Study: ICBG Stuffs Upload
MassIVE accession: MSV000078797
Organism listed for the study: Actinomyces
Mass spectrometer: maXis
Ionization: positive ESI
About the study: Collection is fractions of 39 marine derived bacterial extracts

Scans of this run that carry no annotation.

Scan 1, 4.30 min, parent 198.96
```
(64.07, 21)
(111.57, 21)
(120.95, 31)
(122.95, 16)
(138.95, 56)
(140.96, 26)
(152.95, 23)
(156.96, 71)
(158.97, 21)
(162.03, 18)
(174.97, 100)
(176.98, 28)
(177.01, 17)
(195.00, 18)
```

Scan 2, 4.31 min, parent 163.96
```
(88.96, 52)
(97.97, 42)
(101.95, 41)
(106.96, 98)
(107.46, 42)
(110.06, 34)
(115.97, 49)
(116.93, 54)
(124.98, 100)
(125.48, 48)
(133.98, 64)
(136.95, 53)
(142.99, 49)
(156.96, 53)
```

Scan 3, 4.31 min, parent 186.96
```
(68.83, 42)
(106.96, 40)
(115.97, 39)
(116.46, 60)
(118.46, 45)
(120.95, 44)
(124.98, 47)
(125.48, 49)
(132.48, 44)
(133.98, 100)
(134.95, 42)
(137.96, 43)
(153.97, 52)
(176.92, 43)
```

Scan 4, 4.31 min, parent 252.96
```
(53.64, 30)
(54.66, 27)
(161.96, 34)
(180.92, 46)
(198.92, 65)
(208.93, 49)
(215.16, 27)
(216.94, 89)
(232.95, 36)
(234.95, 100)
(235.95, 47)
(236.94, 31)
(239.93, 27)
(252.97, 41)
```

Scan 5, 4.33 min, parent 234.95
```
(73.79, 58)
(101.95, 54)
(155.94, 54)
(161.62, 70)
(168.93, 77)
(180.92, 59)
(181.92, 51)
(198.92, 54)
(199.92, 50)
(200.95, 54)
(201.42, 59)
(212.92, 53)
(231.93, 62)
(234.95, 100)
```

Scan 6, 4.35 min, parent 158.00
```
(71.26, 60)
(88.95, 65)
(97.96, 68)
(106.97, 61)
(111.96, 62)
(116.47, 62)
(116.98, 51)
(124.97, 46)
(129.33, 55)
(133.99, 52)
(134.94, 100)
(140.95, 59)
(142.98, 52)
(143.98, 46)
```

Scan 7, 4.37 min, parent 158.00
```
(86.76, 30)
(88.95, 75)
(97.96, 100)
(100.80, 28)
(107.96, 29)
(115.96, 56)
(116.93, 80)
(125.97, 43)
(133.97, 54)
(134.48, 29)
(134.94, 37)
(142.98, 62)
(152.00, 32)
(152.95, 75)
```

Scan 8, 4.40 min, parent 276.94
```
(116.93, 29)
(134.94, 26)
(163.09, 23)
(168.22, 25)
(180.91, 22)
(182.94, 22)
(183.91, 23)
(194.90, 25)
(198.93, 52)
(216.95, 54)
(217.94, 64)
(234.95, 100)
(236.95, 25)
(261.92, 25)
```

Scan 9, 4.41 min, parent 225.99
```
(89.49, 32)
(95.05, 31)
(103.83, 27)
(109.09, 24)
(122.97, 29)
(127.59, 22)
(156.97, 68)
(166.96, 29)
(174.99, 100)
(184.01, 30)
(184.96, 69)
(200.94, 36)
(201.45, 36)
(202.96, 27)
```

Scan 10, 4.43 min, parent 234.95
```
(53.14, 35)
(74.47, 42)
(147.44, 45)
(158.98, 41)
(168.93, 35)
(183.92, 35)
(186.93, 35)
(191.92, 36)
(198.92, 60)
(199.93, 37)
(214.95, 37)
(216.94, 100)
(217.94, 47)
(218.94, 35)
```

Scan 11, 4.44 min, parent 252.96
```
(90.97, 25)
(92.55, 27)
(116.57, 25)
(152.87, 25)
(162.13, 25)
(165.95, 32)
(189.93, 25)
(198.93, 82)
(200.92, 25)
(201.95, 29)
(203.93, 26)
(216.94, 58)
(234.95, 100)
(252.95, 27)
```

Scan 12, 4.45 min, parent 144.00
```
(69.45, 38)
(79.18, 43)
(89.95, 50)
(98.00, 45)
(98.46, 51)
(106.96, 44)
(111.47, 45)
(116.94, 39)
(120.94, 69)
(122.96, 45)
(124.97, 50)
(133.98, 51)
(134.00, 46)
(134.94, 100)
```

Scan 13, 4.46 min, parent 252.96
```
(65.06, 21)
(155.46, 21)
(193.91, 27)
(198.93, 68)
(208.93, 49)
(208.95, 21)
(216.93, 31)
(216.96, 21)
(218.93, 20)
(231.93, 22)
(234.95, 100)
(236.95, 36)
(251.00, 23)
(252.95, 33)
```

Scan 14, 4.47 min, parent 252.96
```
(83.32, 26)
(111.28, 35)
(138.96, 32)
(152.95, 26)
(156.92, 26)
(172.92, 26)
(198.93, 100)
(208.93, 27)
(216.94, 88)
(218.93, 30)
(234.95, 98)
(236.94, 38)
(239.94, 28)
(253.00, 26)
```

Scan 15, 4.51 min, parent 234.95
```
(128.92, 37)
(148.95, 37)
(156.97, 36)
(161.03, 39)
(168.97, 37)
(174.98, 52)
(178.92, 38)
(199.92, 100)
(200.93, 42)
(203.91, 42)
(208.96, 40)
(216.94, 38)
(232.96, 39)
(234.95, 78)
```

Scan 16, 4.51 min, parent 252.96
```
(77.02, 21)
(80.41, 22)
(137.95, 19)
(156.65, 20)
(184.42, 19)
(198.93, 29)
(199.92, 18)
(201.95, 19)
(206.44, 18)
(212.91, 18)
(216.93, 36)
(218.94, 31)
(234.95, 100)
(236.94, 29)
```

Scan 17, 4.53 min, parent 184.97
```
(45.97, 25)
(97.96, 30)
(106.97, 49)
(107.46, 26)
(108.95, 26)
(115.97, 41)
(124.97, 44)
(130.02, 23)
(133.98, 100)
(134.94, 28)
(142.99, 28)
(143.99, 33)
(145.94, 50)
(163.96, 27)
```

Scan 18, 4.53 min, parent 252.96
```
(141.09, 49)
(176.93, 38)
(185.91, 39)
(198.93, 87)
(201.91, 37)
(202.89, 41)
(207.99, 45)
(214.91, 46)
(216.94, 80)
(234.95, 100)
(236.95, 41)
(239.40, 44)
(252.95, 60)
(252.98, 46)
```

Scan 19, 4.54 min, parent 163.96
```
(62.26, 30)
(97.00, 32)
(97.96, 41)
(100.69, 23)
(115.96, 77)
(118.47, 18)
(118.95, 42)
(120.08, 22)
(124.97, 100)
(133.98, 36)
(134.10, 35)
(138.95, 34)
(142.98, 30)
(163.96, 37)
```

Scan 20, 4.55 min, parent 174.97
```
(46.25, 43)
(78.73, 54)
(124.97, 46)
(128.97, 49)
(132.00, 43)
(134.94, 78)
(136.94, 43)
(138.95, 79)
(154.71, 43)
(154.96, 54)
(156.96, 100)
(157.96, 49)
(158.97, 44)
(174.97, 73)
```

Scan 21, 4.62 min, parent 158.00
```
(46.39, 24)
(73.36, 20)
(88.96, 29)
(93.27, 31)
(97.96, 31)
(106.97, 25)
(106.99, 20)
(116.93, 39)
(116.96, 18)
(118.48, 35)
(124.97, 55)
(133.98, 100)
(138.95, 18)
(143.48, 29)
```

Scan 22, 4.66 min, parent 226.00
```
(104.96, 61)
(120.95, 44)
(138.96, 100)
(140.96, 47)
(148.92, 43)
(156.97, 51)
(157.98, 50)
(166.98, 45)
(172.96, 50)
(174.98, 51)
(182.98, 55)
(184.99, 56)
(190.95, 58)
(200.94, 45)
```

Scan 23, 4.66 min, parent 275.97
```
(56.27, 38)
(120.96, 34)
(134.94, 34)
(138.24, 38)
(159.05, 44)
(185.88, 34)
(198.93, 100)
(200.39, 38)
(208.96, 38)
(213.91, 33)
(216.94, 73)
(231.09, 34)
(234.95, 100)
(266.95, 39)
```

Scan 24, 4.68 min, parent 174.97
```
(50.13, 65)
(97.96, 43)
(132.94, 42)
(136.94, 40)
(138.95, 100)
(139.96, 42)
(142.96, 51)
(152.95, 44)
(156.96, 91)
(157.11, 59)
(157.96, 43)
(160.95, 42)
(161.10, 66)
(174.97, 67)
```

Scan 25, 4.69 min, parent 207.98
```
(108.74, 42)
(108.96, 39)
(113.94, 44)
(120.96, 40)
(138.96, 59)
(140.95, 100)
(142.83, 59)
(147.93, 54)
(156.98, 56)
(162.93, 52)
(174.99, 52)
(176.92, 29)
(184.96, 30)
(194.91, 70)
```

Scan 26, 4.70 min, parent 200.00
```
(102.67, 51)
(120.95, 86)
(123.97, 43)
(125.01, 43)
(134.94, 43)
(136.94, 43)
(138.96, 100)
(140.96, 93)
(156.97, 77)
(158.97, 78)
(158.99, 40)
(174.98, 57)
(175.97, 40)
(176.98, 75)
```

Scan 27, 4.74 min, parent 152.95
```
(116.86, 14)
(116.93, 100)
(117.02, 13)
(134.94, 45)
(136.95, 32)
```

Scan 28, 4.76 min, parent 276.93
```
(48.94, 39)
(101.03, 28)
(101.88, 28)
(116.93, 26)
(152.87, 33)
(166.91, 30)
(170.96, 25)
(185.92, 26)
(194.90, 27)
(203.43, 26)
(213.91, 32)
(216.01, 26)
(216.94, 48)
(234.94, 100)
```

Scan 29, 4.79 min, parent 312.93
```
(50.46, 30)
(82.95, 28)
(148.95, 31)
(171.33, 27)
(191.05, 31)
(191.94, 34)
(227.08, 32)
(236.92, 31)
(251.91, 28)
(258.27, 29)
(258.90, 47)
(260.91, 28)
(268.62, 35)
(276.90, 100)
```

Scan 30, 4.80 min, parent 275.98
```
(82.83, 26)
(111.09, 26)
(135.94, 23)
(162.96, 21)
(198.93, 45)
(199.93, 25)
(208.93, 31)
(212.92, 25)
(214.43, 28)
(216.94, 94)
(234.95, 100)
(235.95, 23)
(245.92, 33)
(249.95, 29)
```

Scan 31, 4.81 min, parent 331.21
```
(139.00, 52)
(226.36, 58)
(243.94, 50)
(246.36, 35)
(254.88, 47)
(260.38, 51)
(262.93, 53)
(272.89, 58)
(279.90, 63)
(286.91, 30)
(294.91, 43)
(298.89, 41)
(329.20, 36)
(331.22, 100)
```

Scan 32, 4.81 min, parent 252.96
```
(79.94, 26)
(112.53, 24)
(130.08, 31)
(140.98, 25)
(147.11, 29)
(150.92, 28)
(185.92, 30)
(198.92, 100)
(216.93, 57)
(230.93, 30)
(234.95, 96)
(235.95, 45)
(239.06, 25)
(252.96, 27)
```

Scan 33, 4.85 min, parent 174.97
```
(71.11, 34)
(89.39, 33)
(116.93, 30)
(117.94, 51)
(120.94, 25)
(120.97, 21)
(126.97, 44)
(130.96, 49)
(134.94, 100)
(140.96, 38)
(156.96, 72)
(158.97, 25)
(166.94, 38)
(174.97, 46)
```

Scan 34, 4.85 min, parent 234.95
```
(134.48, 48)
(150.91, 48)
(155.93, 50)
(167.92, 54)
(168.92, 55)
(170.96, 59)
(180.93, 100)
(184.95, 49)
(187.91, 56)
(198.93, 53)
(199.93, 70)
(216.93, 79)
(218.93, 57)
(234.96, 66)
```

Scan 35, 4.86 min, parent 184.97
```
(71.60, 62)
(97.96, 68)
(107.04, 54)
(111.58, 52)
(115.97, 59)
(120.95, 100)
(124.98, 71)
(126.97, 73)
(136.95, 66)
(138.96, 55)
(142.99, 52)
(156.98, 69)
(172.97, 55)
(174.97, 58)
```

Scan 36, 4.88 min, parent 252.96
```
(118.74, 26)
(135.05, 29)
(146.83, 25)
(149.77, 27)
(152.96, 26)
(154.95, 25)
(158.93, 45)
(180.93, 27)
(198.93, 100)
(213.41, 24)
(216.84, 27)
(216.93, 86)
(234.94, 30)
(248.96, 30)
```

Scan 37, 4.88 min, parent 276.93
```
(121.03, 25)
(152.99, 32)
(165.91, 24)
(180.92, 42)
(180.95, 32)
(198.93, 68)
(198.97, 24)
(201.09, 31)
(208.93, 25)
(234.95, 100)
(236.95, 28)
(250.97, 32)
(252.97, 26)
(254.43, 29)
```

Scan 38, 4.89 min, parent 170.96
```
(66.16, 45)
(86.32, 55)
(88.95, 75)
(116.47, 46)
(116.93, 63)
(124.97, 83)
(130.01, 63)
(133.98, 100)
(134.94, 37)
(134.94, 36)
(142.02, 40)
(146.04, 47)
(152.95, 56)
(170.97, 37)
```

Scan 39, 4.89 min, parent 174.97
```
(69.30, 25)
(97.99, 32)
(98.46, 23)
(115.98, 27)
(119.96, 26)
(135.94, 33)
(138.96, 49)
(139.96, 27)
(152.95, 26)
(155.39, 28)
(156.96, 62)
(158.95, 24)
(172.39, 24)
(174.97, 100)
```

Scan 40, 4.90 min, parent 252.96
```
(54.81, 41)
(95.01, 39)
(96.49, 36)
(97.48, 35)
(128.05, 35)
(144.90, 38)
(177.92, 34)
(198.92, 73)
(216.94, 47)
(217.93, 39)
(234.95, 100)
(234.99, 35)
(235.95, 54)
(236.94, 62)
```

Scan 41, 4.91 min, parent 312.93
```
(196.92, 36)
(213.09, 38)
(214.90, 34)
(234.39, 36)
(234.92, 46)
(249.93, 37)
(258.89, 68)
(259.90, 45)
(269.91, 38)
(276.90, 70)
(291.91, 39)
(294.93, 100)
(296.91, 55)
(303.89, 34)
```

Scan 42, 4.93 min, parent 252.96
```
(54.18, 32)
(60.57, 29)
(91.22, 24)
(103.00, 22)
(122.95, 24)
(183.91, 24)
(192.11, 28)
(198.92, 90)
(216.94, 51)
(234.95, 100)
(235.95, 25)
(237.94, 32)
(239.93, 23)
(250.97, 27)
```

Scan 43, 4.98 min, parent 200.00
```
(47.10, 44)
(67.39, 47)
(86.54, 43)
(88.60, 44)
(106.99, 40)
(114.95, 41)
(120.95, 44)
(138.96, 86)
(139.96, 44)
(140.95, 86)
(156.97, 43)
(158.97, 49)
(174.98, 100)
(176.98, 95)
```

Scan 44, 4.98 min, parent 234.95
```
(51.21, 45)
(97.96, 47)
(134.96, 43)
(140.98, 47)
(156.97, 44)
(168.93, 100)
(170.96, 43)
(179.93, 43)
(183.91, 43)
(191.94, 59)
(197.94, 51)
(204.94, 45)
(212.93, 51)
(234.95, 54)
```

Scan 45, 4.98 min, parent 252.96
```
(68.16, 26)
(91.82, 33)
(98.00, 35)
(152.95, 30)
(156.97, 29)
(172.91, 39)
(198.92, 100)
(201.95, 26)
(216.95, 43)
(217.91, 27)
(218.92, 26)
(218.94, 29)
(234.95, 43)
(235.94, 48)
```

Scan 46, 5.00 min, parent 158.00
```
(53.32, 24)
(97.96, 18)
(106.96, 43)
(107.47, 43)
(115.97, 43)
(118.96, 34)
(120.93, 36)
(132.05, 26)
(133.98, 85)
(136.98, 39)
(142.98, 100)
```

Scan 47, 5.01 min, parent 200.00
```
(71.26, 31)
(74.23, 25)
(78.53, 28)
(120.96, 45)
(122.03, 29)
(138.95, 42)
(139.95, 30)
(140.96, 41)
(156.97, 67)
(158.97, 100)
(174.97, 65)
(175.96, 26)
(176.98, 38)
(189.05, 27)
```

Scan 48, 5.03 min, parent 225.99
```
(76.27, 36)
(79.59, 27)
(104.96, 44)
(120.95, 72)
(138.97, 100)
(139.96, 35)
(140.98, 31)
(156.97, 45)
(166.96, 32)
(168.42, 29)
(174.99, 31)
(181.95, 28)
(184.97, 53)
(186.97, 32)
```

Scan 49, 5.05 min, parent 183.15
```
(84.89, 45)
(97.96, 52)
(106.96, 43)
(107.96, 55)
(115.97, 71)
(120.95, 42)
(124.97, 54)
(125.48, 44)
(133.98, 100)
(139.01, 53)
(142.99, 61)
(152.95, 46)
(152.96, 49)
(158.99, 53)
```

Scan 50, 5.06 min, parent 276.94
```
(87.78, 24)
(149.90, 30)
(154.94, 24)
(157.10, 25)
(158.93, 26)
(176.90, 25)
(198.93, 100)
(200.92, 25)
(205.95, 26)
(208.93, 24)
(216.94, 47)
(217.94, 26)
(224.28, 31)
(234.95, 93)
```

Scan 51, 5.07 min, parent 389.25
```
(61.77, 26)
(133.10, 28)
(178.12, 27)
(205.13, 51)
(213.43, 29)
(256.91, 28)
(263.41, 29)
(274.92, 28)
(316.85, 29)
(330.91, 29)
(338.94, 30)
(354.88, 30)
(359.51, 29)
(389.25, 100)
```

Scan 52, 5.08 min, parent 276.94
```
(94.96, 34)
(134.94, 83)
(174.89, 44)
(182.99, 39)
(192.67, 35)
(195.03, 43)
(198.93, 39)
(198.96, 41)
(216.94, 63)
(218.94, 39)
(234.95, 100)
(235.95, 41)
(239.93, 44)
(255.58, 41)
```

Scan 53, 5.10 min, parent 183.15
```
(46.24, 42)
(53.83, 43)
(100.93, 42)
(106.98, 48)
(107.46, 42)
(115.97, 100)
(124.97, 53)
(130.07, 73)
(133.98, 60)
(136.95, 54)
(154.96, 50)
(174.99, 43)
(178.95, 43)
(180.45, 46)
```

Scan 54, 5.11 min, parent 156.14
```
(59.98, 34)
(82.39, 35)
(88.95, 42)
(106.97, 48)
(116.00, 36)
(116.93, 32)
(116.97, 56)
(117.97, 53)
(124.98, 100)
(133.98, 95)
(134.96, 42)
(135.35, 42)
(136.95, 27)
(152.96, 32)
```

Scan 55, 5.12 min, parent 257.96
```
(91.81, 40)
(139.13, 42)
(164.92, 46)
(167.83, 39)
(180.95, 52)
(186.93, 50)
(191.94, 47)
(198.91, 67)
(198.93, 100)
(201.93, 44)
(203.18, 49)
(216.92, 91)
(235.96, 51)
(236.95, 43)
```

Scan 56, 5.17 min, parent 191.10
```
(104.05, 38)
(106.91, 36)
(116.93, 26)
(122.94, 37)
(134.94, 100)
(170.96, 43)
```

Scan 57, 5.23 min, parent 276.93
```
(56.65, 32)
(134.81, 41)
(134.94, 100)
(167.49, 41)
(169.73, 38)
(169.97, 39)
(196.23, 34)
(198.93, 85)
(200.93, 35)
(216.94, 49)
(230.95, 31)
(234.95, 97)
(236.96, 30)
(252.96, 34)
```

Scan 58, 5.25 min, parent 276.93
```
(71.12, 35)
(152.95, 32)
(158.92, 31)
(180.93, 43)
(198.93, 67)
(216.94, 100)
(217.95, 31)
(218.94, 41)
(224.06, 31)
(232.00, 40)
(234.95, 94)
(236.95, 33)
(252.97, 50)
(262.17, 55)
```

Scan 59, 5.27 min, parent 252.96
```
(132.90, 27)
(139.03, 27)
(143.44, 30)
(150.89, 27)
(174.43, 28)
(177.43, 31)
(182.93, 26)
(194.91, 28)
(198.92, 52)
(198.96, 34)
(209.42, 29)
(216.93, 42)
(234.94, 100)
(238.92, 27)
```

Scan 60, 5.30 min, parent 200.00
```
(97.99, 49)
(116.93, 83)
(122.95, 94)
(138.93, 41)
(138.96, 100)
(140.96, 86)
(156.97, 69)
(157.97, 44)
(158.97, 77)
(168.96, 41)
(174.97, 98)
(176.98, 68)
(192.99, 50)
(193.98, 54)
```

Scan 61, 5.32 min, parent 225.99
```
(50.15, 61)
(50.83, 46)
(104.96, 49)
(107.60, 50)
(120.95, 57)
(126.97, 68)
(132.64, 49)
(143.94, 52)
(156.98, 100)
(158.97, 55)
(164.93, 70)
(177.01, 53)
(183.44, 51)
(198.01, 58)
```

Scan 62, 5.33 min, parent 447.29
```
(243.02, 19)
(264.47, 19)
(278.88, 18)
(281.64, 15)
(311.56, 20)
(316.86, 16)
(330.15, 33)
(380.85, 17)
(409.31, 19)
(414.87, 20)
(421.34, 26)
(445.16, 17)
(447.29, 100)
(447.39, 15)
```

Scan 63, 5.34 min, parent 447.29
```
(138.69, 17)
(155.03, 20)
(188.79, 20)
(235.14, 25)
(250.83, 17)
(268.87, 20)
(352.87, 19)
(360.38, 26)
(372.49, 26)
(374.85, 21)
(394.87, 17)
(414.85, 18)
(447.29, 100)
(447.36, 17)
```

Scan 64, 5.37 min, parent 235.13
```
(104.96, 45)
(138.96, 51)
(142.12, 45)
(149.06, 41)
(160.90, 40)
(166.93, 39)
(167.92, 40)
(173.93, 40)
(176.90, 48)
(180.91, 41)
(183.43, 39)
(198.93, 100)
(214.44, 48)
(216.93, 40)
```

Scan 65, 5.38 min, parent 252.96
```
(70.95, 22)
(132.88, 24)
(138.96, 18)
(142.59, 21)
(145.94, 18)
(158.94, 18)
(167.92, 19)
(180.91, 22)
(191.95, 31)
(198.93, 43)
(208.93, 19)
(216.94, 39)
(230.93, 19)
(234.95, 100)
```

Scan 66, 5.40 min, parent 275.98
```
(168.47, 56)
(178.92, 44)
(180.92, 44)
(198.93, 100)
(213.41, 53)
(216.94, 58)
(218.93, 44)
(231.94, 44)
(234.95, 96)
(246.13, 44)
(248.93, 45)
(252.92, 44)
(253.05, 51)
(264.92, 59)
```

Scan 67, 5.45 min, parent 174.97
```
(85.73, 36)
(87.56, 31)
(97.96, 48)
(106.96, 43)
(114.65, 35)
(115.97, 36)
(120.95, 27)
(124.99, 31)
(138.95, 100)
(138.96, 33)
(139.77, 27)
(156.97, 70)
(167.49, 27)
(174.97, 40)
```

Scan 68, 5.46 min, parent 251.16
```
(104.62, 39)
(114.04, 35)
(130.98, 34)
(147.92, 37)
(155.91, 58)
(156.98, 51)
(167.92, 33)
(173.91, 40)
(179.91, 35)
(180.95, 35)
(198.93, 100)
(199.92, 36)
(217.93, 37)
(234.93, 40)
```

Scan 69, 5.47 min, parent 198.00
```
(61.23, 36)
(103.75, 35)
(116.98, 39)
(120.95, 52)
(121.12, 36)
(122.95, 45)
(138.95, 49)
(140.96, 100)
(156.96, 51)
(158.97, 70)
(170.96, 39)
(174.97, 52)
(176.98, 86)
(193.96, 37)
```

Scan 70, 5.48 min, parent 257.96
```
(125.48, 44)
(176.94, 31)
(182.91, 34)
(188.97, 38)
(190.95, 38)
(194.44, 49)
(198.92, 62)
(200.92, 49)
(200.95, 48)
(216.93, 54)
(218.93, 43)
(231.92, 33)
(236.94, 100)
(252.94, 35)
```

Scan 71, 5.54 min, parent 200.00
```
(83.32, 41)
(100.74, 33)
(107.00, 32)
(116.98, 33)
(122.95, 63)
(138.19, 36)
(138.95, 40)
(138.97, 34)
(157.96, 49)
(158.97, 85)
(160.96, 35)
(174.97, 66)
(175.98, 48)
(176.98, 100)
```

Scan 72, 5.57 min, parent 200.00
```
(97.20, 33)
(120.95, 57)
(132.91, 45)
(134.94, 33)
(138.95, 72)
(138.97, 47)
(140.96, 45)
(156.96, 68)
(157.98, 37)
(159.00, 34)
(174.97, 73)
(174.98, 42)
(176.98, 100)
(192.99, 33)
```

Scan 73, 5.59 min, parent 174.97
```
(106.07, 25)
(122.95, 33)
(124.98, 19)
(132.60, 21)
(133.98, 18)
(134.68, 17)
(138.95, 69)
(139.95, 19)
(142.99, 22)
(154.95, 22)
(156.96, 18)
(158.98, 17)
(168.92, 19)
(174.98, 100)
```

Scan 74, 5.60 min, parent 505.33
```
(187.01, 31)
(202.11, 28)
(235.67, 37)
(315.89, 35)
(339.86, 38)
(341.23, 39)
(342.89, 41)
(410.86, 42)
(411.80, 42)
(422.83, 28)
(434.22, 29)
(443.80, 32)
(447.29, 35)
(505.33, 100)
```

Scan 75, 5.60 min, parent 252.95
```
(51.90, 35)
(77.01, 39)
(99.56, 52)
(102.06, 35)
(115.80, 35)
(137.09, 45)
(156.97, 39)
(163.90, 46)
(179.08, 39)
(198.92, 37)
(198.94, 46)
(208.94, 46)
(222.43, 41)
(234.95, 100)
```

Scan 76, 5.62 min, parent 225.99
```
(47.51, 41)
(58.31, 40)
(62.10, 27)
(104.96, 73)
(122.97, 27)
(139.96, 28)
(154.09, 34)
(156.98, 100)
(156.99, 34)
(167.97, 35)
(174.98, 36)
(184.97, 34)
(200.95, 42)
(210.07, 36)
```

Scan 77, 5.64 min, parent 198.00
```
(122.95, 23)
(125.48, 21)
(131.29, 23)
(132.06, 20)
(138.96, 39)
(152.97, 20)
(156.97, 100)
(157.96, 21)
(158.96, 23)
(159.97, 22)
(163.97, 19)
(172.97, 31)
(174.98, 39)
(194.92, 21)
```

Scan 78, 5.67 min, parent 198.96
```
(92.47, 20)
(101.30, 23)
(101.52, 22)
(106.99, 21)
(116.93, 20)
(120.95, 21)
(122.95, 27)
(138.96, 20)
(139.96, 45)
(140.96, 31)
(141.96, 20)
(156.97, 29)
(157.96, 32)
(174.97, 100)
```

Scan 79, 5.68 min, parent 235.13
```
(85.47, 34)
(120.03, 39)
(131.08, 41)
(135.13, 48)
(173.44, 43)
(180.92, 41)
(184.05, 41)
(187.92, 35)
(198.93, 34)
(203.94, 34)
(209.95, 55)
(223.44, 47)
(226.04, 50)
(234.94, 100)
```

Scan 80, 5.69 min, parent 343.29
```
(82.96, 31)
(127.92, 24)
(171.07, 25)
(171.48, 24)
(183.17, 60)
(199.70, 25)
(202.86, 22)
(228.88, 24)
(230.94, 26)
(240.23, 100)
(241.23, 35)
(242.22, 26)
(260.92, 24)
(277.40, 36)
```

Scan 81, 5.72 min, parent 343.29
```
(143.03, 26)
(183.18, 34)
(183.21, 27)
(194.90, 26)
(204.86, 25)
(223.38, 21)
(228.90, 23)
(240.23, 100)
(240.26, 29)
(253.87, 28)
(270.92, 22)
(275.90, 22)
(287.88, 29)
(311.39, 21)
```

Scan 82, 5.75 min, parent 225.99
```
(55.42, 53)
(104.96, 100)
(118.95, 31)
(124.95, 48)
(128.95, 60)
(138.98, 84)
(139.96, 44)
(156.98, 87)
(168.92, 47)
(183.03, 51)
(184.97, 25)
(201.94, 34)
(202.98, 43)
(209.03, 55)
```

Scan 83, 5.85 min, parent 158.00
```
(95.67, 55)
(97.99, 58)
(107.96, 47)
(115.97, 43)
(116.93, 40)
(120.95, 45)
(122.93, 47)
(124.98, 94)
(133.98, 100)
(134.95, 38)
(134.98, 42)
(142.98, 55)
(152.95, 33)
```

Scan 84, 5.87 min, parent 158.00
```
(62.73, 28)
(89.45, 44)
(97.65, 33)
(106.96, 63)
(116.93, 52)
(124.97, 100)
(134.95, 39)
(152.92, 59)
```

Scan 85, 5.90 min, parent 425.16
```
(155.03, 32)
(183.07, 41)
(201.08, 100)
(243.11, 36)
(253.99, 37)
(258.08, 32)
(268.96, 38)
(278.14, 34)
(285.07, 37)
(318.86, 40)
(320.89, 42)
(339.02, 42)
(386.98, 38)
(399.52, 55)
```

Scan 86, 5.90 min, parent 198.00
```
(119.02, 29)
(120.95, 34)
(134.94, 48)
(138.95, 100)
(138.95, 42)
(140.96, 42)
(156.96, 80)
(157.00, 25)
(157.97, 28)
(158.97, 30)
(170.93, 28)
(173.46, 35)
(174.97, 48)
(177.01, 26)
```

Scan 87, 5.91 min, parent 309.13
```
(60.14, 28)
(109.00, 29)
(116.74, 30)
(139.66, 30)
(143.67, 27)
(150.09, 24)
(167.04, 34)
(170.97, 26)
(183.07, 30)
(201.08, 100)
(219.09, 81)
(222.92, 34)
(227.58, 27)
(237.10, 55)
```

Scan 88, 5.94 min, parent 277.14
```
(49.45, 42)
(98.96, 44)
(102.77, 38)
(165.90, 40)
(185.93, 35)
(205.07, 38)
(205.86, 37)
(212.92, 45)
(219.86, 36)
(228.93, 43)
(234.95, 100)
(239.93, 37)
(243.91, 41)
(269.92, 37)
```

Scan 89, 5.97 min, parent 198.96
```
(53.96, 37)
(83.27, 46)
(138.96, 82)
(140.96, 57)
(150.96, 42)
(156.97, 41)
(157.00, 49)
(158.07, 49)
(158.96, 48)
(158.99, 47)
(172.64, 38)
(174.97, 100)
(175.97, 38)
(176.98, 45)
```

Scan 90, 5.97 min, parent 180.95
```
(77.53, 16)
(116.93, 100)
(117.95, 40)
(134.94, 59)
(138.31, 29)
(138.98, 54)
(139.98, 30)
(141.96, 60)
(152.95, 27)
(154.96, 44)
(167.03, 37)
```

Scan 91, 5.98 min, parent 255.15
```
(56.46, 23)
(82.47, 22)
(87.40, 25)
(99.79, 28)
(112.85, 26)
(158.93, 41)
(190.99, 32)
(198.93, 24)
(200.41, 22)
(216.93, 39)
(217.93, 30)
(218.92, 35)
(221.93, 27)
(234.95, 100)
```
